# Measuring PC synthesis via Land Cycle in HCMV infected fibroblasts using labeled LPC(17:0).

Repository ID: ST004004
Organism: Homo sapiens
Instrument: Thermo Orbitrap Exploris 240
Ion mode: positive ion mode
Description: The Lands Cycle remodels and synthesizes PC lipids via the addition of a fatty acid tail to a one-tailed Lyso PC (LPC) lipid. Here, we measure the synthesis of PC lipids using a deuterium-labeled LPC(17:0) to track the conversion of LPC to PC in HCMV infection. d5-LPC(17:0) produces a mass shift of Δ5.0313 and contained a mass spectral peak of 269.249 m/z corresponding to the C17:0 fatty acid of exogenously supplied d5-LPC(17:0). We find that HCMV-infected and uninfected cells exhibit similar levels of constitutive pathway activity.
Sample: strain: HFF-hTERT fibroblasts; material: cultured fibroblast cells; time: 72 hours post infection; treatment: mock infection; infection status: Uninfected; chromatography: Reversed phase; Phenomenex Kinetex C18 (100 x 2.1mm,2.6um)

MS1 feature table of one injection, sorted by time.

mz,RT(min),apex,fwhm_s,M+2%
210.1205,17.83,1.2e5,294,-
660.3528,17.83,7.3e4,236,-
668.5820,17.83,4.9e4,72,-
470.0767,17.83,4.3e4,76,-
531.2716,17.85,1.9e5,461,-
878.8164,17.85,8.5e4,53,-
707.3546,17.85,7.7e4,156,-
574.2021,17.85,5.2e4,54,-
422.2173,17.87,2.0e5,407,-
512.5037,17.87,4.5e4,44,-
464.2642,17.90,1.5e5,373,-
443.2312,17.90,6.1e4,144,-
399.3378,17.90,4.8e4,67,-
485.1587,17.92,5.1e4,183,-
479.3196,17.93,1.8e5,461,-
349.2948,17.93,7.1e4,70,-
404.2068,17.94,3.3e5,587,-
412.1885,17.94,6.8e4,63,-
396.3320,17.96,9.7e4,294,-
341.1747,17.97,5.4e4,118,-
460.3057,18.00,2.1e5,396,-
470.3687,18.01,7.1e4,127,-
508.1917,18.01,4.6e4,126,-
490.3162,18.03,7.7e4,21,-
499.1832,18.03,6.7e4,65,-
824.7692,18.03,5.6e4,267,-
804.5036,18.03,5.4e4,262,-
550.3526,18.04,2.0e5,374,-
498.3999,18.04,1.4e5,549,-
358.3679,18.04,1.0e5,347,-
527.3196,18.04,8.6e4,274,-
554.3474,18.04,8.1e4,77,-
576.4174,18.04,5.6e4,21,-
628.5507,18.05,4.4e5,516,-
562.4100,18.05,2.4e5,411,-
712.6444,18.05,1.6e5,236,-
904.8316,18.05,8.1e4,65,-
968.8628,18.05,5.3e4,30,-
786.4930,18.05,4.5e4,119,-
586.4524,18.07,1.8e5,470,-
569.3664,18.07,1.8e5,416,-
572.4882,18.07,1.5e5,382,-
377.1959,18.07,1.4e5,369,-
464.3734,18.07,1.2e5,382,-
930.8470,18.07,6.0e4,26,-
647.2975,18.07,5.0e4,60,-
882.7588,18.07,4.5e4,174,-
532.3631,18.08,7.4e4,81,-
382.3162,18.08,5.0e4,21,-
398.3629,18.09,2.9e5,559,-
484.3843,18.09,1.5e5,487,-
658.4098,18.09,5.8e4,77,-
506.3474,18.11,8.9e4,69,-
542.1137,18.13,4.6e4,15,-
705.5183,18.15,5.0e4,35,-
302.3052,18.18,7.1e4,104,-
768.7067,18.18,5.9e4,93,-
703.4029,18.18,4.6e4,79,-
696.6131,18.18,4.5e4,36,-
395.2258,18.19,3.2e5,461,-
495.2716,18.19,4.3e4,50,-
563.4142,18.23,9.8e4,230,-
752.3996,18.26,5.4e4,122,-
502.3526,18.29,3.6e5,470,-
600.5196,18.29,3.3e5,371,-
629.5541,18.29,1.8e5,236,-
685.6165,18.29,1.3e5,130,-
573.4916,18.29,6.8e4,22,-
943.8505,18.29,4.3e4,60,-
526.3162,18.30,2.5e5,467,-
279.2487,18.30,4.6e4,52,-
962.9098,18.31,6.4e4,25,-
906.8469,18.31,4.9e4,26,-
431.2428,18.33,7.7e4,228,-
485.3877,18.37,5.3e4,51,-
528.4107,18.38,2.1e5,475,-
379.3054,18.38,4.5e4,34,-
419.2428,18.40,2.0e5,364,-
878.8155,18.41,6.3e4,11,-
532.2749,18.44,6.5e4,202,-
380.3522,18.45,1.1e5,123,-
506.3111,18.45,5.8e4,188,-
945.8664,18.45,4.4e4,11,-
572.4366,18.46,2.3e5,438,-
543.4295,18.46,6.2e4,13,-
426.3425,18.46,5.9e4,262,-
756.6977,18.46,5.6e4,54,-
763.7278,18.46,4.9e4,57,-
966.8472,18.46,4.3e4,52,-
494.4113,18.48,1.4e5,361,-
520.4359,18.48,1.2e5,382,-
209.2012,18.49,9.3e4,202,-
274.2740,18.50,1.5e5,478,-
601.5232,18.50,1.4e5,369,-
490.3891,18.50,6.7e4,34,-
516.3319,18.53,9.9e4,354,-
399.3378,18.55,4.4e4,35,-
414.2638,18.56,4.7e4,39,-
512.2642,18.60,6.3e4,189,-
721.4135,18.63,4.7e4,53,-
878.8165,18.67,7.6e4,25,-
696.6130,18.67,5.4e4,43,-
372.3472,18.67,4.3e4,35,-
548.3581,18.68,8.6e4,157,-
647.2976,18.68,4.6e4,15,-
503.4135,18.71,6.1e4,201,-
878.7275,18.71,4.6e4,33,-
570.3696,18.72,4.3e4,43,-
602.4472,18.79,9.6e4,350,-
573.4400,18.81,8.1e4,107,-
970.8784,18.81,4.8e4,94,-
906.8469,18.81,4.5e4,16,-
420.3189,18.82,5.6e4,64,-
762.2164,18.83,4.8e4,95,-
488.3369,18.85,9.0e4,141,-
420.3448,18.85,8.0e4,211,-
335.2791,18.85,7.5e4,247,-
878.8164,18.89,6.4e4,39,-
596.3581,18.92,5.1e4,12,-
630.5573,18.92,4.6e4,198,-
451.3610,18.93,9.4e4,211,-
353.2661,18.93,7.6e4,274,-
288.2896,18.96,4.4e4,221,-
988.9238,18.97,6.2e4,10,-
676.5562,18.97,6.2e4,138,-
401.1847,18.98,6.9e4,35,-
279.2487,19.04,4.5e4,21,-
688.1971,19.05,4.4e4,58,-
548.3945,19.08,6.5e4,8,-
918.8468,19.08,4.4e4,88,-
499.4358,19.09,4.4e4,12,-
945.8663,19.11,4.4e4,43,-
786.4930,19.16,4.4e4,67,-
405.2101,19.19,8.4e4,415,-
972.8940,19.19,4.8e4,38,-
968.8626,19.19,4.3e4,54,-
542.4262,19.22,1.7e5,564,-
536.4002,19.22,1.4e5,565,-
946.8784,19.22,5.4e4,94,-
963.9133,19.22,4.9e4,16,-
574.2022,19.22,4.3e4,63,-
904.8316,19.23,6.7e4,26,-
355.0699,19.29,4.3e4,137,-
438.2758,19.33,4.7e4,14,-
514.3949,19.34,9.6e4,291,-
371.3155,19.35,6.0e4,224,-
643.3456,19.35,4.4e4,76,-
962.9087,19.37,4.4e4,14,-
535.1525,19.41,7.5e4,105,-
364.1600,19.42,4.6e4,234,-
509.2121,19.42,4.4e4,106,-
690.4992,19.45,5.5e4,21,-
962.9091,19.53,5.2e4,17,-
617.4662,19.55,6.4e4,50,-
772.2729,19.57,4.4e4,4,-
878.8165,19.60,6.9e4,35,-
455.1676,19.60,4.3e4,105,-
904.8320,19.82,6.5e4,65,-
285.1539,19.86,5.0e4,215,-
214.2165,19.90,4.4e4,466,-
878.7276,19.93,4.4e4,102,-
968.8626,19.93,4.3e4,58,-
487.1880,19.96,4.6e4,43,-
465.3767,20.01,4.6e4,27,-
454.3738,20.07,1.1e5,373,-
979.8506,20.12,4.4e4,52,-
945.8661,20.16,4.6e4,32,-
306.2766,20.18,1.5e5,437,-
521.4393,20.18,5.0e4,95,-
718.5305,20.19,7.7e4,109,-
449.2728,20.19,4.3e4,20,-
661.4924,20.20,5.8e4,123,-
762.2162,20.26,5.6e4,17,-
962.9082,20.36,5.1e4,23,-
700.2516,20.38,4.3e4,15,-
231.0062,20.40,4.6e4,180,-
626.2331,20.42,4.3e4,62,-
540.5349,20.48,4.3e4,97,-
517.3353,20.49,4.8e4,39,-
558.4210,20.51,1.1e5,192,-
415.2115,20.51,7.5e4,124,-
880.7432,20.51,4.3e4,59,-
228.2321,20.52,5.2e4,144,-
570.3697,20.59,4.9e4,13,-
461.2897,20.59,4.4e4,103,-
935.8814,20.62,5.4e4,6,-
722.5266,20.64,4.6e4,42,-
357.3183,20.67,8.8e4,240,-
474.0711,20.70,1.7e5,220,-
904.8300,20.71,5.8e4,12,-
526.4312,20.73,4.4e4,88,-
506.4203,20.74,4.6e4,198,-
452.3217,20.75,4.4e4,67,-
906.8467,20.78,4.6e4,35,-
425.1361,20.79,4.6e4,19,-
529.4141,20.81,7.3e4,43,-
295.1903,20.82,4.4e4,83,-
570.4573,20.85,4.3e4,252,-
414.2695,20.86,2.8e5,612,-
904.8301,20.89,5.1e4,4,-
838.7846,20.89,4.9e4,46,-
465.2676,20.89,4.8e4,66,-
505.3273,20.90,5.1e4,9,-
258.2701,20.93,7.3e4,68,-
454.2281,20.95,6.7e4,81,-
904.8288,20.95,5.3e4,5,-
495.2716,20.95,4.4e4,98,-
972.8940,20.95,4.3e4,58,-
963.9130,20.96,4.3e4,89,-
763.7277,20.97,4.7e4,26,-
935.8815,20.97,4.4e4,63,-
631.4817,21.04,6.2e4,76,-
587.4558,21.05,7.1e4,29,-
804.5036,21.11,4.3e4,62,-
593.4659,21.12,5.1e4,35,-
399.3379,21.12,4.3e4,49,-
413.1931,21.16,4.8e4,29,-
401.1845,21.18,5.9e4,58,-
544.4571,21.19,4.3e4,106,-
988.9235,21.21,5.5e4,17,-
536.3370,21.21,4.5e4,165,-
313.2736,21.25,4.8e4,20,-
360.2079,21.25,4.4e4,29,-
484.2751,21.26,9.3e4,132,-
532.4479,21.26,5.8e4,7,-
907.2580,21.26,5.5e4,8,-
447.3468,21.26,4.7e4,72,-
942.8472,21.27,5.4e4,39,-
905.8346,21.29,4.9e4,40,-
979.8505,21.29,4.4e4,32,-
379.0137,21.32,4.8e4,132,-
700.2516,21.34,5.7e4,77,-
882.7588,21.37,4.4e4,51,-
544.4571,21.40,4.7e4,29,-
475.0745,21.41,5.0e4,205,-
962.9079,21.41,4.6e4,29,-
430.2588,21.41,4.4e4,49,-
696.6131,21.42,4.3e4,57,-
521.4393,21.48,4.4e4,25,-
440.3581,21.51,1.2e5,361,-
499.4033,21.51,4.9e4,79,-
726.4358,21.51,4.3e4,18,-
450.3577,21.52,2.6e5,521,-
479.3923,21.52,1.7e5,32,-
646.4733,21.52,6.9e4,78,-
675.5078,21.52,5.1e4,26,-
681.4831,21.53,4.9e4,101,-
513.8426,21.55,1.3e5,54,-
461.3090,21.55,6.0e4,27,-
972.8943,21.55,4.8e4,21,-
786.4929,21.56,4.7e4,36,-
970.8783,21.56,4.4e4,23,-
954.8472,21.58,4.5e4,83,-
962.9078,21.62,4.8e4,25,-
643.3456,21.62,4.6e4,65,-
507.3655,21.63,1.0e5,196,-
509.2121,21.63,4.3e4,82,-
904.8326,21.64,7.5e4,14,-
878.8163,21.64,7.2e4,72,-
696.6131,21.66,4.9e4,7,-
521.7724,21.67,5.0e4,96,-
704.5150,21.78,1.1e5,35,-
585.4837,21.78,5.4e4,18,-
752.3994,21.78,5.1e4,8,-
463.2803,21.78,4.4e4,38,-
435.3217,21.79,9.0e4,15,-
748.5410,21.79,6.5e4,11,-
762.5568,21.79,4.4e4,34,-
876.5303,21.81,7.2e4,7,-
476.3065,21.81,5.0e4,3,-
295.9565,21.82,1.2e5,22,-
520.3329,21.82,1.1e5,5,-
639.3975,21.82,6.4e4,6,-
512.3371,21.82,4.8e4,17,-
469.2958,21.82,4.7e4,5,-
641.5458,21.82,4.3e4,21,-
445.2333,21.84,2.2e5,7,-
564.3590,21.84,1.6e5,5,-
565.3532,21.84,1.1e5,6,-
446.2901,21.84,8.4e4,8,-
964.5827,21.84,7.9e4,6,-
310.0086,21.84,6.4e4,22,-
920.5563,21.84,5.8e4,6,-
543.3403,21.84,5.4e4,5,-
607.4335,21.85,1.8e5,16,-
608.3852,21.85,1.3e5,5,-
415.1518,21.85,1.1e5,12,-
587.3664,21.85,9.3e4,5,-
457.1988,21.85,6.8e4,23,-
652.4115,21.86,8.9e4,5,-
696.4374,21.86,6.1e4,6,-
921.7300,21.86,5.3e4,16,-
923.7450,21.86,5.3e4,8,-
919.7144,21.86,5.0e4,11,-
897.7303,21.86,4.8e4,7,-
691.5270,21.86,4.3e4,24,-
579.4022,21.88,2.1e5,17,-
397.1412,21.88,1.1e5,44,-
635.4649,21.88,1.1e5,15,-
663.4959,21.88,6.8e4,15,-
917.6982,21.88,5.4e4,51,-
631.3926,21.88,5.4e4,10,-
551.3710,21.89,1.1e5,18,-
505.1988,21.89,9.0e4,35,-
609.3794,21.89,7.5e4,7,-
425.1362,21.89,6.9e4,15,-
487.1882,21.89,6.0e4,17,-
497.3818,21.90,1.0e5,13,-
557.3487,21.90,5.4e4,7,-
278.2453,21.92,2.2e5,244,-
429.2403,21.92,1.3e5,20,-
556.8599,21.92,5.9e4,12,-
488.8723,21.92,5.8e4,12,-
624.8475,21.92,5.5e4,12,-
472.9021,21.92,4.5e4,14,-
380.1341,21.92,4.4e4,23,-
515.8916,21.92,4.3e4,10,-
692.8347,21.93,8.6e4,11,-
420.8850,21.93,7.1e4,15,-
608.8771,21.93,6.6e4,10,-
498.9014,21.95,1.9e5,11,-
770.8506,21.95,1.5e5,9,-
760.8218,21.95,7.6e4,12,-
446.8878,21.95,5.4e4,17,-
242.9253,21.95,5.4e4,16,-
492.8845,21.95,4.4e4,14,-
696.8466,21.95,4.3e4,10,-
226.9515,21.96,3.2e5,14,-
430.9139,21.96,3.2e5,13,-
702.8634,21.96,1.9e5,9,-
566.8888,21.96,1.9e5,10,-
634.8762,21.96,1.6e5,10,-
838.8376,21.96,1.2e5,8,-
447.9040,21.96,5.9e4,12,-
540.8897,21.96,5.9e4,12,-
906.8245,21.96,5.3e4,8,-
719.8535,21.96,4.8e4,11,-
787.8407,21.96,4.3e4,12,-
362.9263,21.97,9.2e4,13,-
439.1883,21.97,8.7e4,20,-
379.1307,21.99,2.0e5,19,-
425.1744,22.01,4.3e4,27,-
513.8428,22.29,6.0e4,4,-
513.8430,22.38,2.1e5,3,-
209.1172,22.40,1.5e5,41,-
513.8428,22.78,7.6e4,6,-
214.9176,23.51,7.3e4,85,-
350.8924,23.65,7.1e4,79,-
282.9049,23.82,6.9e4,69,-
489.2246,26.48,2.4e5,86,-
274.2740,26.48,1.4e5,21,-
484.2691,26.50,2.5e5,84,9
221.1172,26.51,9.0e4,23,-
419.2621,26.51,8.9e4,24,-
660.3526,26.51,5.9e4,15,-
470.3687,26.51,4.7e4,38,-
602.4471,26.52,6.0e4,14,-
295.1903,26.52,5.6e4,16,-
892.5402,26.52,4.6e4,16,-
646.4730,26.52,4.3e4,31,-
223.0636,26.54,5.5e4,28,-
302.3052,26.55,7.0e4,11,-
299.0616,26.55,6.4e4,24,-
363.1566,26.57,8.8e4,80,-
558.4208,26.57,8.4e4,19,-
448.2693,26.57,7.3e4,13,-
543.3403,26.57,5.5e4,6,-
720.4097,26.57,5.4e4,12,-
357.1470,26.57,4.3e4,12,-
209.1172,26.58,3.1e5,16,-
531.2716,26.58,9.8e4,21,-
502.3526,26.58,9.5e4,25,-
453.2246,26.58,7.8e4,20,-
527.3195,26.58,7.5e4,16,-
514.3947,26.58,6.2e4,11,-
277.1797,26.59,9.9e4,21,-
573.4399,26.59,7.2e4,11,-
725.3653,26.59,6.2e4,13,-
617.3840,26.59,5.4e4,9,-
804.4882,26.59,5.3e4,13,-
309.2059,26.59,5.2e4,15,-
431.2427,26.59,4.5e4,13,-
423.2141,26.61,2.6e5,79,-
660.4888,26.61,1.5e5,14,-
471.2141,26.61,1.4e5,30,-
704.5149,26.61,8.1e4,11,-
327.0779,26.61,6.1e4,17,-
493.2584,26.61,4.3e4,20,-
478.3162,26.62,3.7e5,18,-
418.2587,26.62,3.6e5,42,-
483.2716,26.62,1.9e5,20,-
371.1626,26.62,9.3e4,10,-
562.4099,26.62,6.4e4,13,-
631.4815,26.62,6.0e4,14,-
848.5139,26.62,5.9e4,11,-
466.2587,26.63,2.0e5,21,-
616.4626,26.63,1.4e5,16,-
674.5042,26.63,1.2e5,16,-
251.1641,26.63,9.8e4,22,-
258.2700,26.63,5.7e4,8,-
